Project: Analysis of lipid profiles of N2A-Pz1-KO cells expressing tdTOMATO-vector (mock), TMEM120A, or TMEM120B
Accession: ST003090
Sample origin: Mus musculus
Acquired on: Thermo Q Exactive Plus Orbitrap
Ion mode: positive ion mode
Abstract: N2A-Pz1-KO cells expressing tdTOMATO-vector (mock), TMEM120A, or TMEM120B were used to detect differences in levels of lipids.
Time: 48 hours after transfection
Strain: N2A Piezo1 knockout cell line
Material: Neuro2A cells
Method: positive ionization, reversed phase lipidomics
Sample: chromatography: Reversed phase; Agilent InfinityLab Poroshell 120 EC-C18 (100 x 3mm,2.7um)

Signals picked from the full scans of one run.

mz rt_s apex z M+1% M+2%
1534.1739 829 9.8e5 1 79 -
750.5919 829 8.6e5 - - -
1606.2330 829 6.7e5 - - -
1492.1751 829 5.9e5 - - -
870.6567 829 4.9e5 - - -
760.5175 829 4.2e5 - - -
1578.1442 830 1.3e6 - - -
745.6210 830 1.2e6 - - -
564.5343 830 1.0e6 - - -
797.5891 830 9.3e5 2 66 -
776.5572 830 8.5e5 1 77 -
820.3336 830 8.1e5 - - -
1543.5822 830 8.1e5 - - -
447.3462 830 7.6e5 - - -
760.3710 830 6.6e5 - - -
786.3155 830 5.2e5 - - -
765.6332 830 4.9e5 - - -
772.6104 831 1.8e6 - - -
1596.1903 831 1.4e6 1 127 79
808.6414 831 1.0e6 1 44 -
1513.1384 831 9.6e5 - - -
777.6085 831 7.4e5 - - -
721.5463 831 6.7e5 - - -
846.2777 831 4.2e5 - - -
807.6944 831 3.7e5 - - -
533.8836 831 3.3e5 - - -
1554.1423 832 1.7e6 1 90 -
1528.1286 832 1.4e6 1 128 -
1561.1939 832 1.4e6 - - -
874.7068 832 1.0e6 - - -
1560.1905 832 8.7e5 - - -
848.6337 832 7.3e5 - - -
240.2681 832 1.4e6 - - -
1440.1711 832 9.7e5 1 80 -
1579.1470 832 8.7e5 - - -
1512.0951 832 7.6e5 - - -
804.6103 832 7.1e5 - - -
1486.0816 832 3.3e5 - - -
860.6155 833 1.3e6 1 55 -
864.6314 833 1.1e6 - - -
933.2596 833 9.4e5 - - -
538.5381 833 8.5e5 - - -
1537.1005 833 7.2e5 1 51 -
1489.1374 833 6.0e5 - - -
833.5857 833 5.0e5 - - -
780.5740 833 4.9e5 - - -
845.6724 833 4.7e5 - - -
1557.2003 834 1.2e6 - - -
1538.1502 834 9.2e5 - - -
821.7098 834 8.8e5 1 57 -
869.6725 834 5.4e5 - - -
624.6391 834 2.7e5 - - -
750.6165 835 1.4e6 - - -
1464.1338 835 1.0e6 1 70 -
541.5379 835 9.6e5 - - -
782.6043 835 6.4e5 - - -
1513.0983 835 6.3e5 - - -
822.5983 835 5.9e5 - - -
241.2520 835 3.9e5 - - -
1641.5690 836 1.6e6 1 73 -
747.5627 836 9.8e5 - - -
1516.2027 836 7.0e5 - - -
1488.1334 836 6.4e5 - - -
552.5345 836 3.9e5 - - -
825.6192 836 3.9e5 - - -
1495.2132 836 1.4e6 - - -
880.3301 836 1.0e6 - - -
833.7094 836 9.9e5 1 47 -
815.6242 836 9.5e5 - - -
1521.2021 836 7.2e5 - - -
1337.8653 836 7.0e5 1 62 -
865.6347 836 6.4e5 - - -
1581.1624 836 5.6e5 - - -
420.3182 836 5.1e5 - - -
804.6578 836 4.7e5 - - -
1491.1932 836 4.7e5 - - -
1536.0967 836 4.6e5 - - -
282.2786 836 4.3e5 - - -
241.2712 836 3.3e5 - - -
1539.1541 837 1.0e6 - - -
1583.2168 837 6.4e5 - - -
806.5679 837 5.5e5 - - -
452.4820 837 5.5e5 - - -
762.6444 837 3.9e5 - - -
540.5345 838 1.7e6 - - -
582.5085 838 1.6e6 1 46 -
898.2498 838 9.1e5 - - -
547.5168 838 8.5e5 - - -
1543.2223 838 6.4e5 - - -
740.5575 838 5.9e5 - - -
219.3281 838 3.3e5 - - -
746.5768 839 1.8e6 1 48 -
1490.1491 839 1.6e6 1 96 -
905.3518 839 1.5e6 1 48 -
679.5457 839 7.1e5 - - -
215.0715 839 5.2e5 - - -
583.5288 839 4.9e5 - - -
785.6243 839 4.3e5 - - -
1540.1622 840 1.3e6 1 73 -
1741.5628 840 1.2e6 1 80 -
612.6396 840 1.2e6 1 44 -
760.6192 840 1.1e6 - - -
529.4610 840 7.6e5 - - -
872.6723 840 3.9e5 - - -
890.6457 840 3.0e5 - - -
862.6308 840 1.4e6 1 58 -
484.4508 840 1.1e6 - - -
1450.1543 840 6.0e5 1 142 -
660.5401 840 5.7e5 - - -
757.6374 840 4.6e5 - - -
1542.2194 840 4.4e5 - - -
684.2019 841 1.8e6 1 67 42
626.6551 841 1.6e6 1 63 -
481.5085 841 1.5e6 - - -
678.5423 841 1.4e6 - - -
875.7198 841 1.1e6 - - -
920.3274 841 6.8e5 - - -
1466.1438 841 4.7e5 - - -
304.2478 841 3.5e5 - - -
1556.1550 842 1.3e6 1 71 -
888.3251 842 1.3e6 - - -
1516.1598 842 1.1e6 1 74 -
1580.1558 842 6.9e5 - - -
766.6118 842 5.5e5 - - -
686.5557 842 5.4e5 - - -
850.6524 842 5.1e5 - - -
217.1067 842 4.7e5 - - -
761.6421 843 1.3e6 1 34 -
756.6340 843 1.1e6 - - -
1582.1723 843 1.0e6 - - -
779.1027 843 9.5e5 - - -
1544.2323 843 7.9e5 1 108 -
873.6397 843 7.5e5 - - -
1568.2535 843 5.2e5 1 103 -
873.7406 843 3.5e5 - - -
720.5551 844 1.6e6 1 52 -
1584.2282 844 1.3e6 1 70 -
844.6390 844 1.0e6 1 46 -
784.6204 844 8.5e5 - - -
1626.2366 844 7.8e5 - - -
1523.1768 844 7.4e5 1 87 -
816.5740 844 4.3e5 - - -
551.3041 844 4.0e5 - - -
1345.9372 844 3.5e5 - - -
1610.2612 844 9.6e5 1 68 -
876.7236 844 9.4e5 - - -
820.5837 844 8.2e5 - - -
1566.1799 844 6.1e5 1 69 -
1589.2253 844 5.8e5 - - -
1409.0506 844 5.2e5 1 127 -
663.4302 844 4.7e5 - - -
1476.1687 844 4.3e5 - - -
482.5122 844 4.1e5 - - -
709.5143 845 1.7e6 - - -
872.6363 845 1.4e6 - - -
1583.1781 845 7.6e5 - - -
789.5799 846 1.6e6 - - -
1558.1711 846 1.5e6 1 87 -
1600.2229 846 1.5e6 1 94 -
890.7391 846 1.3e6 1 26 -
1451.0612 846 1.3e6 1 107 -
778.5896 846 1.2e6 - - -
723.5108 846 8.9e5 1 48 -
1553.2165 846 7.4e5 - - -
1627.2412 846 5.6e5 - - -
1473.0423 846 5.4e5 - - -
485.4541 846 4.3e5 - - -
1508.1533 846 3.4e5 - - -
779.5771 847 1.6e6 - - -
1492.1627 847 1.3e6 1 118 57
1518.1773 847 1.3e6 1 79 -
1819.5750 847 1.2e6 1 80 -
1542.1788 847 1.1e6 1 95 -
548.5396 847 9.1e5 - - -
826.6309 847 8.8e5 - - -
889.3285 847 5.2e5 - - -
1342.9253 848 1.8e6 1 122 53
799.6062 848 1.1e6 2 116 -
618.5661 848 9.8e5 1 58 -
780.6102 848 6.5e5 - - -
1585.1927 848 6.2e5 - - -
721.5059 848 5.9e5 - - -
1549.2342 848 5.3e5 - - -
1506.1412 848 3.7e5 - - -
787.9136 848 3.6e5 - - -
756.5795 848 1.4e6 - - -
608.5243 848 8.3e5 1 55 -
807.6299 848 6.5e5 - - -
605.5497 848 4.6e5 - - -
793.6304 848 3.7e5 - - -
1501.1362 848 2.8e5 - - -
813.6732 849 1.3e6 - - -
946.7177 849 4.2e5 - - -
314.2764 849 3.9e5 - - -
808.6639 849 3.3e5 - - -
805.3581 850 1.7e6 - - -
1586.2435 850 1.4e6 1 72 -
1516.1254 850 6.4e5 - - -
788.5456 850 5.4e5 - - -
963.2974 850 4.8e5 - - -
